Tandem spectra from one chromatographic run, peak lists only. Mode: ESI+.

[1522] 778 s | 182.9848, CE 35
peaks = [
    (141.9332, 100),
    (159.8484, 2),
    (164.9305, 5)
]

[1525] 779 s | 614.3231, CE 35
peaks = [
    (309.2665, 37),
    (312.3412, 31),
    (349.0043, 25),
    (478.8377, 30),
    (548.4636, 33),
    (576.1583, 32),
    (595.0392, 37),
    (595.9827, 100),
    (596.8090, 34),
    (599.8891, 26)
]

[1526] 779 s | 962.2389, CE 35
peaks = [
    (469.4025, 100),
    (920.9666, 23),
    (926.1092, 46),
    (934.6695, 68),
    (942.0903, 48),
    (943.7849, 83),
    (944.6464, 25),
    (947.9431, 52),
    (960.6662, 81)
]

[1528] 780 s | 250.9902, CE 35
peaks = [
    (137.1572, 16),
    (174.9767, 30),
    (180.1258, 17),
    (208.9840, 57),
    (209.9947, 59),
    (223.1810, 15),
    (226.9304, 20),
    (227.9391, 21),
    (232.9903, 100),
    (234.7677, 14)
]

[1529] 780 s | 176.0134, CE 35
peaks = [
    (130.0337, 13),
    (131.9045, 6),
    (132.9827, 11),
    (135.0499, 100),
    (136.9151, 5),
    (147.0541, 6),
    (148.0365, 14),
    (152.9638, 17),
    (157.9633, 97),
    (161.0871, 6)
]

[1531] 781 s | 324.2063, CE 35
peaks = [
    (212.1102, 3),
    (268.1984, 100)
]

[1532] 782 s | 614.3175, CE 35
peaks = [
    (296.1375, 68),
    (381.3181, 56),
    (550.8202, 41),
    (568.8041, 79),
    (569.7411, 57),
    (572.9216, 52),
    (595.8049, 100),
    (596.4379, 60),
    (597.5250, 97),
    (607.4533, 96)
]

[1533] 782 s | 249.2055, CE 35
peaks = [
    (115.1275, 14),
    (117.0268, 8),
    (173.0453, 100),
    (174.9630, 6),
    (193.0754, 14),
    (203.0042, 12),
    (205.0641, 5),
    (208.2131, 5),
    (220.9588, 9),
    (231.0657, 45)
]

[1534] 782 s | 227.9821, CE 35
peaks = [
    (154.0634, 2),
    (157.0396, 2),
    (186.9227, 100),
    (191.1227, 3),
    (199.9039, 2),
    (210.0187, 22),
    (211.0598, 5)
]

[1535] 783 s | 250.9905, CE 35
peaks = [
    (175.0022, 20),
    (180.1992, 10),
    (205.0925, 8),
    (208.9241, 32),
    (210.0359, 64),
    (226.8210, 18),
    (227.9935, 14),
    (232.8784, 100),
    (234.0898, 8),
    (234.9990, 15)
]

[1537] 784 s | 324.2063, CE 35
peaks = [
    (212.1115, 4),
    (268.1571, 100)
]

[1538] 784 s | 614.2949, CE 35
peaks = [
    (280.2498, 32),
    (355.2953, 57),
    (402.8026, 31),
    (405.1957, 40),
    (414.9677, 39),
    (512.9956, 50),
    (518.1494, 67),
    (547.9826, 61),
    (575.8988, 64),
    (597.3820, 100)
]

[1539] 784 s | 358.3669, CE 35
peaks = [
    (106.0885, 2),
    (312.3060, 4),
    (314.3839, 5),
    (316.8635, 6),
    (340.3488, 100)
]

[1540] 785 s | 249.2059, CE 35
peaks = [
    (115.0929, 26),
    (117.0113, 16),
    (173.0630, 100),
    (175.0935, 9),
    (193.0941, 12),
    (202.9912, 10),
    (208.0138, 10),
    (208.9525, 9),
    (220.9931, 11),
    (231.0757, 41)
]

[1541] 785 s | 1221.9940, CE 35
peaks = [
    (654.2686, 5),
    (766.1188, 4),
    (778.2184, 7),
    (878.1095, 19),
    (890.1547, 15),
    (978.3059, 26),
    (990.2489, 54),
    (991.1852, 8),
    (1090.1718, 100),
    (1091.1726, 4)
]

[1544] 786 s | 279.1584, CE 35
peaks = [
    (149.0509, 25),
    (167.0307, 5),
    (204.9996, 100),
    (237.2736, 2),
    (238.0235, 6),
    (261.0839, 6)
]

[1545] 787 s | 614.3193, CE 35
peaks = [
    (223.2658, 41),
    (287.0111, 37),
    (353.7799, 74),
    (487.8104, 36),
    (502.2254, 33),
    (549.6328, 36),
    (578.0897, 46),
    (592.9182, 94),
    (595.9926, 100),
    (609.6690, 48)
]

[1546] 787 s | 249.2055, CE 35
peaks = [
    (114.9851, 16),
    (117.1007, 12),
    (172.9851, 100),
    (175.1086, 9),
    (193.1033, 12),
    (203.0871, 12),
    (205.1010, 9),
    (208.9859, 4),
    (221.1578, 11),
    (231.0233, 35)
]

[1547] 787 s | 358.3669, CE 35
peaks = [
    (105.9510, 2),
    (313.8278, 5),
    (314.8132, 2),
    (316.7571, 3),
    (325.3080, 2),
    (340.3651, 100),
    (341.3719, 17)
]

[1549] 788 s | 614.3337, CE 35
peaks = [
    (199.1323, 33),
    (375.0458, 35),
    (461.0703, 27),
    (568.0421, 100),
    (572.1718, 23),
    (573.2953, 23),
    (578.8759, 19),
    (595.8740, 93),
    (597.4769, 24),
    (598.5342, 25)
]

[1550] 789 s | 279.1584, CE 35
peaks = [
    (149.0715, 23),
    (167.0375, 4),
    (204.9309, 100),
    (237.7795, 14),
    (260.8272, 10)
]

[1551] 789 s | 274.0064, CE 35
peaks = [
    (149.1386, 17),
    (163.1116, 14),
    (171.0938, 17),
    (203.1797, 19),
    (203.9700, 13),
    (211.2544, 13),
    (233.0891, 92),
    (250.9721, 16),
    (255.3146, 100),
    (256.1310, 88)
]

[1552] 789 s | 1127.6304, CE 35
peaks = [
    (782.9659, 38),
    (882.0264, 100),
    (895.2817, 57),
    (1091.5618, 27),
    (1096.3062, 94)
]

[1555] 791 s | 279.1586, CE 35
peaks = [
    (148.9729, 25),
    (167.0085, 6),
    (204.8374, 100),
    (237.2422, 3),
    (237.9821, 13),
    (260.9147, 10)
]

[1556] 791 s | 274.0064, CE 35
peaks = [
    (149.1527, 12),
    (230.0111, 13),
    (231.2173, 16),
    (232.9427, 100),
    (236.9930, 17),
    (245.1627, 16),
    (245.8200, 18),
    (251.0679, 43),
    (255.0586, 48),
    (256.0593, 87)
]

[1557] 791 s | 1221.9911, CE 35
peaks = [
    (666.1594, 8),
    (778.1871, 10),
    (878.1299, 28),
    (879.1443, 6),
    (889.8955, 11),
    (890.5122, 9),
    (978.2145, 33),
    (990.1125, 50),
    (1090.2312, 100),
    (1091.1042, 8)
]

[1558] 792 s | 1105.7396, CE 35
peaks = [
    (1105.4667, 100)
]

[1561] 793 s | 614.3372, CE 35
peaks = [
    (485.4499, 42),
    (524.0667, 68),
    (554.7586, 27),
    (558.2877, 29),
    (572.7608, 75),
    (593.2396, 27),
    (595.8054, 88),
    (596.8613, 56),
    (602.6782, 100),
    (605.2773, 27)
]

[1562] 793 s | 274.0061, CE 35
peaks = [
    (164.2023, 14),
    (176.9403, 13),
    (214.9523, 18),
    (231.0645, 19),
    (232.8592, 65),
    (245.3034, 24),
    (246.1749, 12),
    (251.1173, 43),
    (255.2618, 100),
    (256.2640, 65)
]

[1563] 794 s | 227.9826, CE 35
peaks = [
    (94.9838, 4),
    (107.9586, 2),
    (116.0903, 2),
    (186.9702, 100),
    (210.0324, 24),
    (212.2126, 4)
]

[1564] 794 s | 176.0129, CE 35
peaks = [
    (130.0643, 11),
    (132.1246, 4),
    (133.0059, 5),
    (133.9481, 8),
    (134.9995, 100),
    (136.9079, 5),
    (147.9924, 14),
    (152.9876, 14),
    (157.9670, 81),
    (160.0236, 7)
]

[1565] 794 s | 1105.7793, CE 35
peaks = [
    (1017.3467, 50),
    (1068.4929, 27),
    (1087.3853, 100)
]

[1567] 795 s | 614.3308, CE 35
peaks = [
    (405.1161, 32),
    (463.3991, 52),
    (506.8339, 33),
    (568.2654, 94),
    (572.8322, 68),
    (574.6718, 55),
    (578.4749, 29),
    (595.8323, 100),
    (597.3010, 27),
    (605.3336, 59)
]

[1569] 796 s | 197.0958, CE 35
peaks = [
    (104.9669, 100),
    (119.0273, 35),
    (179.0621, 4)
]

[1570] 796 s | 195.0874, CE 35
peaks = [
    (88.9674, 4),
    (110.1325, 3),
    (133.1100, 5),
    (135.0444, 3),
    (138.0122, 100),
    (151.0153, 7),
    (163.0430, 5),
    (167.1390, 3),
    (176.9257, 60),
    (179.0875, 3)
]

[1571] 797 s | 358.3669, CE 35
peaks = [
    (102.0153, 21),
    (105.9778, 28),
    (312.3483, 100),
    (316.7050, 31),
    (317.9757, 36),
    (322.1323, 24),
    (329.3759, 32),
    (331.0284, 17),
    (337.7935, 20),
    (342.9648, 22)
]

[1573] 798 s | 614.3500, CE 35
peaks = [
    (357.1085, 20),
    (370.0983, 21),
    (509.0703, 35),
    (569.9212, 19),
    (573.2653, 43),
    (578.8972, 63),
    (586.6161, 43),
    (595.8365, 100),
    (599.7391, 41),
    (600.4656, 39)
]

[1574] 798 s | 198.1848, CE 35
peaks = [
    (68.9693, 49),
    (83.0336, 100),
    (93.0652, 55),
    (94.9888, 60),
    (96.9479, 95),
    (104.9714, 81),
    (106.0047, 88),
    (107.0977, 49),
    (111.0477, 42),
    (180.0371, 50)
]

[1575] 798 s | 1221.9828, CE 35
peaks = [
    (655.1481, 5),
    (678.2436, 4),
    (766.1979, 13),
    (778.1676, 10),
    (878.0953, 24),
    (879.1484, 7),
    (890.2048, 13),
    (978.1941, 20),
    (990.0824, 57),
    (1090.1522, 100)
]

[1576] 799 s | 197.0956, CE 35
peaks = [
    (104.9456, 100),
    (118.9526, 38),
    (155.9926, 2),
    (178.9763, 4)
]

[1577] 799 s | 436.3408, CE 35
peaks = [
    (173.9261, 3),
    (279.0029, 3),
    (350.9685, 2),
    (390.3591, 21),
    (391.1883, 100),
    (394.6895, 8),
    (399.8261, 2),
    (417.4311, 7),
    (418.0380, 10),
    (419.1095, 2)
]

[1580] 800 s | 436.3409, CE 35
peaks = [
    (149.0454, 5),
    (279.1300, 3),
    (306.1597, 3),
    (377.1320, 3),
    (391.1073, 100),
    (394.1980, 3),
    (395.0711, 8),
    (414.1909, 2),
    (417.9632, 13)
]

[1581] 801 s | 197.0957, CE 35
peaks = [
    (104.9587, 100),
    (119.0490, 33),
    (178.9780, 5)
]

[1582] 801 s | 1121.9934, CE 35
peaks = [
    (766.1407, 12),
    (778.1849, 7),
    (790.2438, 7),
    (858.1682, 4),
    (878.0146, 17),
    (879.3000, 13),
    (890.1628, 40),
    (891.1418, 6),
    (990.2118, 100),
    (991.1841, 9)
]

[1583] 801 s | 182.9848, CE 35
peaks = [
    (141.8818, 100),
    (164.9509, 5)
]

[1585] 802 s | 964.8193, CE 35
peaks = [
    (668.5820, 37),
    (892.8773, 18),
    (928.6459, 100),
    (946.7390, 56)
]

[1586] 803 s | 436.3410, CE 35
peaks = [
    (195.1519, 2),
    (372.9893, 2),
    (376.7581, 4),
    (391.1003, 100),
    (394.9768, 5),
    (418.1104, 4),
    (418.9669, 5),
    (421.0924, 3)
]

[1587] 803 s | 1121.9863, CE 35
peaks = [
    (554.3159, 3),
    (666.4203, 5),
    (778.0862, 12),
    (790.1862, 8),
    (858.0410, 5),
    (878.2841, 32),
    (879.2147, 9),
    (890.2161, 23),
    (990.2230, 100),
    (991.1990, 14)
]

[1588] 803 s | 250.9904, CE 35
peaks = [
    (136.0862, 8),
    (174.9385, 10),
    (180.1277, 7),
    (208.9353, 40),
    (209.9765, 62),
    (223.1136, 8),
    (226.9550, 6),
    (227.9502, 13),
    (233.0120, 100),
    (235.0710, 24)
]

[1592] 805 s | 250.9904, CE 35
peaks = [
    (136.0848, 14),
    (174.9662, 19),
    (180.1903, 12),
    (208.9840, 41),
    (210.0493, 51),
    (223.1708, 10),
    (226.8686, 18),
    (227.9882, 17),
    (233.0430, 100),
    (234.9792, 11)
]

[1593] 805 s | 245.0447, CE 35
peaks = [
    (161.1177, 6),
    (189.1847, 23),
    (199.0357, 14),
    (200.8691, 16),
    (204.1059, 32),
    (217.0643, 40),
    (227.1644, 100),
    (228.2470, 7),
    (229.1916, 9),
    (238.9118, 6)
]

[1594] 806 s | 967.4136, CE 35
peaks = [
    (812.4946, 62),
    (893.7325, 31),
    (924.9379, 29),
    (940.7452, 100)
]

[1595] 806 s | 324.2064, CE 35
peaks = [
    (212.1597, 3),
    (213.0700, 4),
    (268.1775, 66),
    (269.2485, 100),
    (306.9761, 3)
]

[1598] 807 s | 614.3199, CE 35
peaks = [
    (527.0146, 83),
    (541.9726, 37),
    (552.9897, 40),
    (567.9808, 42),
    (570.6477, 50),
    (572.7415, 41),
    (584.9711, 37),
    (596.0253, 100),
    (596.8339, 27),
    (607.8271, 80)
]

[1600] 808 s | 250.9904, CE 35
peaks = [
    (117.0515, 8),
    (136.1199, 9),
    (175.0428, 13),
    (208.9290, 39),
    (209.9336, 46),
    (222.9885, 10),
    (226.9909, 12),
    (227.9086, 9),
    (232.9090, 100),
    (234.9540, 15)
]

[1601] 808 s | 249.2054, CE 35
peaks = [
    (100.9239, 5),
    (114.9705, 41),
    (173.0789, 100),
    (175.0348, 9),
    (193.0289, 12),
    (203.1553, 13),
    (207.1924, 6),
    (207.9686, 8),
    (221.0106, 9),
    (231.1030, 32)
]

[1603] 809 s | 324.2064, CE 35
peaks = [
    (212.0717, 4),
    (268.1994, 100)
]

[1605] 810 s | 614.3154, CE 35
peaks = [
    (237.2630, 43),
    (267.1403, 38),
    (287.1891, 39),
    (568.0439, 46),
    (584.7430, 29),
    (586.9155, 39),
    (595.6061, 44),
    (596.2784, 95),
    (597.1240, 100),
    (602.0518, 91)
]

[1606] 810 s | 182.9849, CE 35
peaks = [
    (141.8917, 100),
    (164.9995, 5)
]

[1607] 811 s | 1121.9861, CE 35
peaks = [
    (678.0409, 5),
    (766.0793, 9),
    (778.0054, 17),
    (790.2318, 8),
    (878.2189, 18),
    (879.1979, 10),
    (890.0813, 24),
    (891.2313, 9),
    (990.1400, 100),
    (991.1409, 21)
]

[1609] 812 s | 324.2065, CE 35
peaks = [
    (212.1010, 4),
    (268.1975, 100)
]

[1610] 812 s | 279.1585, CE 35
peaks = [
    (149.0160, 26),
    (166.9203, 7),
    (204.8720, 100),
    (236.2992, 2),
    (237.8491, 14),
    (255.8174, 2),
    (260.9763, 9)
]

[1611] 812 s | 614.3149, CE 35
peaks = [
    (375.1689, 46),
    (402.9951, 80),
    (480.7894, 54),
    (521.9633, 38),
    (549.5856, 43),
    (568.2024, 38),
    (572.8952, 46),
    (590.9688, 41),
    (595.7971, 100),
    (596.4207, 86)
]

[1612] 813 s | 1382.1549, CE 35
peaks = [
    (563.5969, 72),
    (1320.2380, 100)
]

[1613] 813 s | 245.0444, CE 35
peaks = [
    (162.0225, 20),
    (171.2109, 22),
    (188.9802, 17),
    (201.0336, 36),
    (203.0417, 25),
    (203.9137, 46),
    (209.2571, 25),
    (214.2172, 25),
    (227.2377, 100),
    (228.0278, 42)
]

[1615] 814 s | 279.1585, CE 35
peaks = [
    (149.0712, 28),
    (166.8782, 6),
    (204.9346, 100),
    (233.0904, 3),
    (238.0485, 9),
    (243.1021, 2),
    (250.9633, 2),
    (261.1544, 9)
]

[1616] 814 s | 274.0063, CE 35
peaks = [
    (149.1808, 30),
    (175.0818, 13),
    (199.9911, 11),
    (228.0817, 19),
    (229.0385, 12),
    (230.1999, 11),
    (232.9980, 96),
    (251.0059, 10),
    (256.1530, 100),
    (262.2918, 16)
]

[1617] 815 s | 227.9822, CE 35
peaks = [
    (157.0544, 3),
    (172.0528, 4),
    (186.9040, 100),
    (200.1690, 6),
    (209.1963, 9),
    (210.0328, 29),
    (211.0003, 3),
    (212.1009, 9),
    (213.0413, 3),
    (216.0505, 5)
]

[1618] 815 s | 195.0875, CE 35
peaks = [
    (89.0535, 5),
    (109.9494, 3),
    (124.1231, 2),
    (133.0077, 5),
    (138.0238, 100),
    (151.0203, 6),
    (163.0436, 3),
    (176.8848, 68)
]

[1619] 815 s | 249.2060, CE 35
peaks = [
    (114.9961, 28),
    (116.9521, 15),
    (172.9547, 100),
    (193.0835, 10),
    (203.1084, 12),
    (205.1089, 9),
    (208.0147, 12),
    (209.0016, 16),
    (221.1900, 7),
    (230.9823, 49)
]

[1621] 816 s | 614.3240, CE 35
peaks = [
    (476.8853, 28),
    (481.4510, 4),
    (568.3552, 7),
    (569.1631, 6),
    (577.8813, 11),
    (585.8881, 11),
    (596.0506, 100),
    (596.8608, 70),
    (599.9691, 11),
    (604.8380, 9)
]

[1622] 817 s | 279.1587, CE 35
peaks = [
    (149.0697, 27),
    (166.9824, 9),
    (201.0335, 3),
    (204.8651, 100),
    (237.8826, 18),
    (251.2296, 3),
    (260.9906, 15)
]

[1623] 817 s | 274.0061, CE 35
peaks = [
    (145.0396, 6),
    (185.0861, 7),
    (213.1085, 13),
    (228.1252, 7),
    (232.9079, 100),
    (245.1518, 15),
    (246.2259, 21),
    (251.1223, 7),
    (256.1586, 93),
    (257.0984, 12)
]

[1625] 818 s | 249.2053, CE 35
peaks = [
    (100.8979, 8),
    (114.9138, 37),
    (116.9480, 14),
    (173.0110, 100),
    (193.1654, 7),
    (203.0474, 11),
    (208.0840, 14),
    (209.0582, 5),
    (221.1659, 12),
    (231.0929, 55)
]

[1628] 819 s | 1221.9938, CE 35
peaks = [
    (666.0837, 4),
    (778.1499, 7),
    (878.1410, 13),
    (890.1815, 27),
    (978.1268, 24),
    (979.1224, 6),
    (990.2245, 57),
    (1070.1490, 6),
    (1090.1621, 100),
    (1091.1702, 10)
]

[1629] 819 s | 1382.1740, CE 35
peaks = [
    (1255.0442, 94),
    (1256.0044, 100),
    (1338.6216, 45)
]

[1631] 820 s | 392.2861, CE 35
peaks = [
    (148.9539, 100),
    (149.9656, 16),
    (167.0144, 26),
    (168.0448, 12),
    (279.0505, 13),
    (337.4030, 14),
    (346.9321, 12),
    (350.8165, 17),
    (373.9989, 22),
    (374.9572, 12)
]

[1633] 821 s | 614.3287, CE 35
peaks = [
    (355.1657, 18),
    (505.9904, 17),
    (535.7191, 17),
    (544.2339, 30),
    (568.0173, 52),
    (581.3391, 16),
    (584.3858, 27),
    (586.9246, 16),
    (594.0107, 68),
    (596.6304, 100)
]

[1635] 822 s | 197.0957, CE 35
peaks = [
    (104.9382, 100),
    (118.9557, 36),
    (155.9799, 2),
    (179.1291, 6)
]

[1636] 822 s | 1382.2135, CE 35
peaks = [
    (1312.4911, 100)
]

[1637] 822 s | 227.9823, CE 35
peaks = [
    (171.0820, 2),
    (186.9611, 100),
    (200.2176, 4),
    (204.9018, 2),
    (210.1420, 19),
    (211.1472, 3),
    (212.0930, 3)
]

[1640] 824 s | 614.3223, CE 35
peaks = [
    (232.8027, 23),
    (565.1849, 28),
    (567.9672, 42),
    (569.6064, 27),
    (571.3807, 32),
    (573.2388, 51),
    (578.5889, 25),
    (594.5611, 25),
    (596.0478, 100),
    (600.2128, 33)
]

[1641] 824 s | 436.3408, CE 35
peaks = [
    (149.0629, 5),
    (332.0254, 3),
    (390.6624, 36),
    (391.2763, 100),
    (395.2498, 5),
    (400.4890, 6),
    (418.1141, 16)
]

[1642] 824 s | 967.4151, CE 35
peaks = [
    (923.6786, 57),
    (926.9667, 96),
    (929.7711, 60),
    (935.7735, 100),
    (941.9880, 15),
    (948.8112, 48),
    (950.0165, 51),
    (955.7654, 26)
]

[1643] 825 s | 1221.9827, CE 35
peaks = [
    (858.0216, 5),
    (878.1814, 25),
    (890.2100, 20),
    (978.0974, 21),
    (979.1615, 8),
    (990.2657, 70),
    (991.2068, 8),
    (1070.2195, 6),
    (1090.1842, 100),
    (1091.2462, 5)
]

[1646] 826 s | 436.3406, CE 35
peaks = [
    (148.8843, 4),
    (359.1734, 2),
    (391.0589, 100),
    (392.1410, 3),
    (394.0147, 3),
    (394.9288, 9),
    (399.7249, 3),
    (417.8301, 13),
    (419.3399, 2),
    (427.9085, 3)
]

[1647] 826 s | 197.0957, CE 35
peaks = [
    (104.9418, 100),
    (118.9905, 32),
    (156.0592, 3),
    (178.9996, 6)
]

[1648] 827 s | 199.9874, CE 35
peaks = [
    (111.0326, 4),
    (158.8864, 100),
    (181.8883, 7)
]

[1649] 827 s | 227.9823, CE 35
peaks = [
    (186.9657, 100),
    (200.0373, 3),
    (209.2219, 3),
    (210.0124, 15)
]

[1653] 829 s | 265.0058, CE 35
peaks = [
    (191.0480, 25),
    (193.1155, 13),
    (209.0265, 32),
    (221.1005, 47),
    (224.1540, 32),
    (232.9652, 14),
    (238.9225, 24),
    (241.9655, 21),
    (246.9291, 100),
    (248.9001, 13)
]

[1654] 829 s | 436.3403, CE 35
peaks = [
    (149.0799, 6),
    (279.1580, 8),
    (390.3816, 33),
    (391.1147, 100),
    (394.8756, 16),
    (398.0282, 5),
    (412.8282, 4),
    (415.0339, 7),
    (418.1559, 21),
    (421.3116, 4)
]

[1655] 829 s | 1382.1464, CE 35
peaks = [
    (1354.4818, 100)
]

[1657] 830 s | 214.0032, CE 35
peaks = [
    (172.9064, 100),
    (196.0760, 3)
]

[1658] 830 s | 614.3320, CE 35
peaks = [
    (251.9295, 44),
    (318.3046, 55),
    (355.1221, 41),
    (463.5126, 85),
    (497.4369, 60),
    (573.1381, 69),
    (584.0826, 67),
    (590.4872, 49),
    (592.1302, 51),
    (605.8556, 100)
]

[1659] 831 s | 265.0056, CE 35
peaks = [
    (191.1112, 64),
    (208.9835, 32),
    (220.9624, 57),
    (222.9937, 20),
    (224.0162, 34),
    (232.9453, 41),
    (236.9758, 37),
    (239.1012, 20),
    (247.2270, 100),
    (249.1014, 31)
]

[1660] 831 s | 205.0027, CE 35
peaks = [
    (132.9404, 14),
    (149.0233, 40),
    (158.9369, 78),
    (160.9656, 23),
    (163.1017, 19),
    (163.9785, 36),
    (173.0389, 100),
    (177.1353, 17),
    (187.1338, 64),
    (189.2270, 12)
]

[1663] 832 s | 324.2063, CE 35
peaks = [
    (212.1333, 3),
    (268.2020, 100)
]

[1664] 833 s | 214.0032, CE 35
peaks = [
    (158.0592, 2),
    (172.9238, 100),
    (196.0246, 4)
]

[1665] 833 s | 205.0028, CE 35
peaks = [
    (133.0559, 7),
    (145.1247, 11),
    (148.9737, 23),
    (158.8856, 44),
    (160.9899, 14),
    (162.9798, 16),
    (163.9621, 32),
    (172.9852, 100),
    (177.0755, 18),
    (187.0499, 46)
]

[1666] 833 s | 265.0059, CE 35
peaks = [
    (132.0910, 15),
    (190.9589, 91),
    (208.8499, 36),
    (221.0406, 65),
    (223.2444, 15),
    (224.0237, 38),
    (233.0361, 14),
    (237.1823, 35),
    (247.0788, 100),
    (249.0056, 18)
]

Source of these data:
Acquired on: LTQ-FT (Thermo Fisher Scientific)
This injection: blank injection
Study: LC-MS analysis of parsley
Accession: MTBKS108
